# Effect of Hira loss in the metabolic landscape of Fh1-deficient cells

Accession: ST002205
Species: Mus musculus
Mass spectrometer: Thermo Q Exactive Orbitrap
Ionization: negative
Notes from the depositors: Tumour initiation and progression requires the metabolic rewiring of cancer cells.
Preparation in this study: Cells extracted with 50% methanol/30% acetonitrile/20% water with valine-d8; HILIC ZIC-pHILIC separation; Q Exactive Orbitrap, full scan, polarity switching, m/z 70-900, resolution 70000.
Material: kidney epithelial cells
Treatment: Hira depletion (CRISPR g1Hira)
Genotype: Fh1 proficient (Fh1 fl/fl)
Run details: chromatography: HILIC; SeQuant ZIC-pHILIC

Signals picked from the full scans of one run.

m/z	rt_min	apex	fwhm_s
167.044	9.73	1.6e6	16
145.062	9.75	4.5e8	13
146.065	9.75	2.6e7	13
127.052	9.75	2.2e7	13
128.036	9.75	1.1e7	8
313.114	9.75	4.5e6	15
93.035	9.75	1.2e6	32
101.061	9.83	2.2e6	11
154.062	9.86	1.0e7	29
487.179	9.86	1.6e6	9
131.046	9.88	8.1e6	12
319.028	9.94	3.5e6	20
157.124	9.96	1.9e6	16
166.055	10.00	1.2e7	34
96.970	10.00	1.8e6	42
124.008	10.00	1.4e6	5
143.108	10.02	1.8e6	36
104.035	10.08	4.6e6	3
94.981	10.10	4.7e6	127
170.997	10.10	4.7e6	27
172.958	10.10	2.1e6	13
74.025	10.10	1.9e6	5
249.056	10.11	2.9e6	10
104.035	10.13	3.0e7	3
157.051	10.13	1.5e6	36
173.046	10.13	1.1e6	38
139.007	10.15	4.7e6	24
238.109	10.15	1.3e6	36
74.025	10.17	4.3e6	9
278.001	10.19	6.6e6	10
105.039	10.19	1.7e6	6
72.009	10.19	1.2e6	7
215.057	10.23	1.2e6	36
101.061	10.27	2.2e6	22
346.057	10.36	1.2e6	17
214.049	10.38	6.3e6	10
613.162	10.38	2.3e6	15
306.077	10.40	1.4e8	21
152.535	10.40	1.5e6	21
76.520	10.40	1.2e6	21
146.039	10.40	1.1e6	13
102.056	10.42	7.2e6	5
101.061	10.44	2.1e6	12
146.046	10.48	2.8e8	11
128.036	10.48	2.3e7	11
102.056	10.48	9.1e6	5
168.028	10.48	1.3e6	13
662.104	10.50	2.2e6	21
157.124	10.58	2.2e6	70
188.057	10.59	3.9e6	10
101.061	10.59	2.3e6	9
231.063	10.61	2.8e7	9
247.094	10.63	2.8e6	10
302.100	10.67	3.9e6	9
261.073	10.69	2.9e7	9
96.970	10.69	1.4e6	16
91.022	10.73	1.9e6	18
304.116	10.73	1.3e6	10
115.004	10.75	1.8e6	6
115.077	10.77	2.6e6	20
88.040	10.79	2.9e6	7
132.030	10.81	1.3e8	15
96.970	10.81	9.4e6	6
209.013	10.81	1.8e6	9
273.039	10.84	2.5e6	10
133.034	10.86	5.9e6	15
91.022	10.90	1.8e6	7
244.060	10.92	1.6e7	22
182.059	10.92	1.1e7	22
115.077	10.92	2.6e6	67
101.061	10.92	2.2e6	9
78.959	10.92	2.1e6	17
96.970	10.94	1.6e7	12
174.041	10.94	2.1e6	9
122.985	10.94	1.8e6	21
225.065	10.94	1.5e6	20
168.043	10.96	1.5e6	20
152.012	10.98	1.4e6	20
101.061	11.06	2.3e6	23
96.970	11.08	1.2e7	15
247.094	11.15	1.2e6	9
146.046	11.17	6.8e6	16
112.041	11.17	2.1e6	10
145.062	11.17	1.3e6	15
161.046	11.19	3.3e6	137
139.007	11.19	2.5e6	7
215.033	11.19	1.9e6	10
179.056	11.21	3.1e7	9
367.106	11.21	9.8e6	8
366.110	11.21	2.4e6	8
359.120	11.21	1.7e6	8
283.030	11.21	1.5e6	12
171.007	11.23	1.4e7	8
229.083	11.23	5.4e6	9
175.025	11.23	3.3e6	10
87.009	11.23	1.4e6	13
248.984	11.23	1.1e6	8
361.008	11.25	1.4e6	10
203.068	11.27	4.9e6	10
233.078	11.27	3.8e6	12
117.020	11.35	1.2e7	10
101.061	11.35	2.3e6	8
129.020	11.35	1.4e6	5
147.030	11.40	1.3e7	8
129.020	11.40	2.2e6	5
101.061	11.44	2.2e6	7
246.969	11.44	2.2e6	7
476.076	11.44	1.4e6	6
101.024	11.44	1.3e6	6
324.946	11.44	1.1e6	8
168.991	11.46	5.2e6	10
338.989	11.46	4.2e6	6
101.024	11.50	4.6e6	3
606.076	11.52	3.2e7	9
194.997	11.52	4.0e6	8
78.959	11.52	2.1e6	9
302.534	11.52	1.3e6	9
192.018	11.52	1.3e6	8
315.013	11.52	1.1e6	9
210.029	11.54	1.0e7	8
101.024	11.58	7.4e6	9
145.014	11.60	2.6e7	12
200.987	11.64	1.4e6	10
166.055	11.69	6.0e6	15
132.030	11.69	1.8e6	8
260.089	11.69	1.2e6	9
333.060	11.71	1.2e7	6
199.970	11.71	2.3e6	7
229.012	11.71	2.0e6	9
157.124	11.71	2.0e6	16
219.063	11.71	1.8e6	5
191.020	11.71	1.6e6	69
172.958	11.71	1.5e6	7
194.906	11.71	1.4e6	8
170.997	11.73	2.9e6	41
101.061	11.75	2.2e6	15
426.023	11.77	3.6e6	21
96.960	11.77	1.5e6	5
78.959	11.81	1.8e7	5
96.970	11.83	1.5e8	3
236.903	11.85	1.9e6	10
96.970	11.87	1.7e8	20
194.947	11.87	1.3e8	14
292.924	11.87	2.6e7	15
78.959	11.87	2.0e7	20
254.914	11.87	7.8e6	10
174.947	11.87	6.9e6	22
390.901	11.87	3.4e6	15
308.058	11.87	2.5e6	22
176.936	11.89	7.7e7	14
334.880	11.89	3.9e6	10
158.926	11.89	1.9e6	14
512.824	11.91	4.9e6	27
414.847	11.91	4.9e6	22
101.061	11.91	2.3e6	14
133.014	12.00	1.9e8	10
115.004	12.00	1.5e7	9
275.022	12.00	2.9e6	7
89.024	12.00	1.6e6	386
230.992	12.00	1.2e6	12
71.014	12.00	1.1e6	8
115.077	12.06	2.7e6	280
176.936	12.10	3.2e7	15
94.981	12.14	2.6e6	8
152.987	12.17	2.0e6	8
91.022	12.17	1.8e6	9
96.970	12.25	8.1e7	16
168.991	12.25	2.1e6	9
96.960	12.31	3.0e6	8
139.007	12.31	1.9e6	16
101.061	12.35	2.2e6	17
565.049	12.37	1.8e7	9
176.936	12.37	1.2e7	17
96.970	12.39	4.8e7	14
402.996	12.39	2.8e6	9
139.007	12.39	2.2e6	40
170.997	12.41	2.2e6	49
166.055	12.45	4.5e6	28
101.061	12.45	2.1e6	5
184.002	12.45	1.7e6	12
96.960	12.48	4.9e6	9
157.124	12.48	2.1e6	49
175.036	12.48	1.9e6	9
132.030	12.48	1.2e6	9
196.895	12.52	4.8e6	59
96.970	12.56	3.5e7	14
216.982	12.56	1.3e6	10
259.023	12.64	2.1e6	9
505.990	12.68	1.8e7	17
168.981	12.70	1.2e6	12
184.986	12.74	3.5e6	9
166.055	12.83	4.3e6	9
78.959	12.83	2.7e6	6
180.981	12.85	1.8e6	12
96.970	12.89	2.1e7	15
101.061	12.89	2.2e6	20
93.035	12.89	1.1e6	8
170.997	12.93	2.0e6	13
166.055	13.01	4.5e6	12
138.971	13.03	6.4e6	8
101.061	13.03	2.1e6	6
611.146	13.07	1.8e6	9
194.937	13.09	4.2e6	56
96.970	13.14	1.6e7	9
166.055	13.14	4.6e6	6
101.061	13.14	2.2e6	14
371.539	13.14	1.1e6	8
194.928	13.16	3.8e7	9
96.960	13.16	2.3e7	14
174.938	13.16	1.2e6	17
129.020	13.18	2.7e6	6
264.943	13.20	1.5e7	9
166.975	13.20	6.1e6	8
78.959	13.20	3.0e6	37
176.927	13.20	2.7e6	9
261.073	13.20	1.4e6	8
93.035	13.22	1.1e6	78
143.108	13.24	1.9e6	266
173.009	13.26	1.1e7	8
111.009	13.26	1.3e6	8
129.020	13.28	5.4e6	7
85.029	13.28	1.2e6	8
166.055	13.30	4.4e6	32
154.966	13.34	2.2e6	10
282.954	13.40	1.2e6	37
482.962	13.49	6.6e6	21
101.061	13.53	2.1e6	19
184.986	13.57	1.1e6	49
194.947	13.67	3.9e6	55
170.997	13.73	2.3e6	37
176.936	13.75	2.1e6	53
157.124	13.75	2.1e6	94
78.959	13.79	1.3e6	6
139.007	13.81	2.2e6	46
96.970	13.82	1.1e7	21
101.061	13.82	2.2e6	18
166.055	13.84	4.2e6	13
171.139	13.84	1.5e6	77
78.959	13.88	1.3e6	5
196.895	14.02	5.3e6	46
96.970	14.10	8.5e6	7
166.055	14.10	4.1e6	7
139.007	14.12	1.7e6	6
579.029	14.14	1.6e7	9
96.970	14.23	8.5e6	11
171.139	14.23	1.4e6	142
91.022	14.27	2.0e6	262
101.061	14.31	2.2e6	20
254.914	14.33	2.0e6	69
170.997	14.39	2.1e6	153
111.009	14.56	1.1e6	11
101.061	14.64	2.1e6	9
145.098	14.70	2.0e6	14
101.061	14.74	2.0e6	6
194.906	14.88	3.3e6	138
101.061	14.93	2.1e6	14
192.023	14.97	2.2e6	122
173.105	15.01	5.3e6	14
101.061	15.03	2.0e6	7
111.009	15.03	1.6e6	103
96.970	15.07	5.8e6	5
210.992	15.13	1.6e6	9
112.937	15.17	2.9e6	9
96.970	15.19	5.9e6	20
101.061	15.25	2.1e6	11
166.055	15.27	4.2e6	75
157.124	15.27	1.9e6	159
196.976	15.34	1.1e7	8
139.007	15.42	2.1e6	77
96.970	15.46	5.4e6	8
94.981	15.48	3.3e6	204
101.061	15.50	2.2e6	15
93.035	15.50	1.1e6	32
166.055	15.52	4.3e6	73
139.007	15.52	2.1e6	19
191.020	15.71	3.2e7	125
252.925	15.71	1.3e6	100
139.007	15.81	2.0e6	32
96.970	15.91	4.4e6	20
101.061	15.93	2.2e6	9
101.061	16.04	2.0e6	6
238.892	16.04	1.4e6	13
101.061	16.20	2.0e6	11
318.859	16.20	1.6e6	11
101.061	16.34	1.9e6	8
94.981	16.38	3.8e6	53
172.958	16.45	2.1e6	19
101.061	16.45	1.9e6	6
94.981	16.49	4.2e6	6
100.986	16.49	1.4e6	11
101.061	16.57	1.9e6	6
80.012	16.57	1.5e6	4
166.958	16.59	5.4e6	4
100.986	16.63	4.3e7	5
96.988	16.63	1.2e6	3
189.943	16.69	1.6e6	18
378.887	16.73	4.0e6	15
335.901	16.73	3.3e6	15
568.834	16.73	1.2e6	11
431.869	16.73	1.1e6	8
162.960	16.75	1.4e8	18
80.012	16.75	9.3e6	10
484.852	16.75	7.5e6	15
453.851	16.75	3.8e6	11
348.388	16.75	3.6e6	13
202.953	16.75	3.3e6	17
314.901	16.75	3.1e6	13
844.723	16.75	2.1e6	10
145.984	16.75	1.8e6	18
897.706	16.75	1.7e6	8
696.779	16.75	1.5e6	10
124.002	16.75	1.1e6	23
294.904	16.77	8.4e7	15
347.887	16.77	4.1e7	13
612.798	16.77	3.8e7	13
367.883	16.77	3.7e7	13
312.915	16.77	2.5e7	15
140.978	16.77	1.8e7	15
824.727	16.77	1.8e7	11
718.763	16.77	1.5e7	11
546.826	16.77	1.5e7	14
665.781	16.77	1.1e7	10
632.794	16.77	1.0e7	10
685.776	16.77	7.8e6	10
579.811	16.77	6.0e6	10
738.759	16.77	5.9e6	9
771.745	16.77	5.0e6	9
652.791	16.77	4.3e6	13
401.371	16.77	3.5e6	14
389.878	16.77	2.9e6	9
877.709	16.77	2.2e6	8
802.743	16.77	2.0e6	9
666.282	16.77	2.0e6	9
758.755	16.77	1.9e6	13
686.278	16.77	1.8e6	9
613.300	16.77	1.7e6	11
719.264	16.77	1.6e6	10
402.885	16.77	1.5e6	15
633.296	16.77	1.4e6	9
590.817	16.77	1.3e6	14
864.719	16.77	1.1e6	11
228.932	16.78	1.5e8	17
400.869	16.78	1.2e8	14
334.897	16.78	9.5e7	15
188.940	16.78	6.9e7	18
100.986	16.78	6.2e7	8
122.968	16.78	4.9e7	21
440.862	16.78	4.4e7	15
166.958	16.78	3.7e7	21
184.968	16.78	3.1e7	21
506.834	16.78	3.0e7	14
268.925	16.78	2.5e7	16
206.950	16.78	2.5e7	18
144.976	16.78	1.8e7	17
559.816	16.78	1.0e7	10
272.922	16.78	9.4e6	17
80.012	16.78	9.1e6	8
293.921	16.78	6.0e6	14
359.892	16.78	6.0e6	14
253.928	16.78	4.7e6	16
399.885	16.78	4.4e6	14
171.961	16.78	4.0e6	16
368.385	16.78	3.5e6	13
190.955	16.78	3.3e6	17
791.741	16.78	3.3e6	10
277.925	16.78	3.3e6	14
227.948	16.78	2.7e6	15
296.920	16.78	2.4e6	15
147.963	16.78	2.2e6	18
362.892	16.78	2.2e6	15
343.897	16.78	2.1e6	14
465.857	16.78	2.1e6	13
336.902	16.78	2.0e6	15
526.829	16.78	1.9e6	11
601.807	16.78	1.8e6	9
356.905	16.78	1.7e6	16
204.971	16.78	1.6e6	17
270.943	16.78	1.6e6	17
81.991	16.78	1.5e6	15
560.318	16.78	1.5e6	10
376.908	16.78	1.5e6	14
310.936	16.78	1.5e6	15
468.856	16.78	1.4e6	13
165.974	16.78	1.3e6	15
416.901	16.78	1.3e6	15
643.799	16.78	1.3e6	8
683.441	16.78	1.2e6	8
187.956	16.80	5.0e6	17
246.943	16.80	2.8e6	17
96.988	16.80	2.4e6	18
707.772	16.80	1.2e6	9
256.927	16.82	2.7e6	17
640.781	16.86	2.8e6	6
620.785	16.86	2.8e6	7
673.767	16.86	2.6e6	6
726.749	16.86	2.5e6	6
567.803	16.86	2.4e6	7
693.763	16.86	2.3e6	6
746.746	16.86	1.5e6	6
587.798	16.86	1.4e6	7
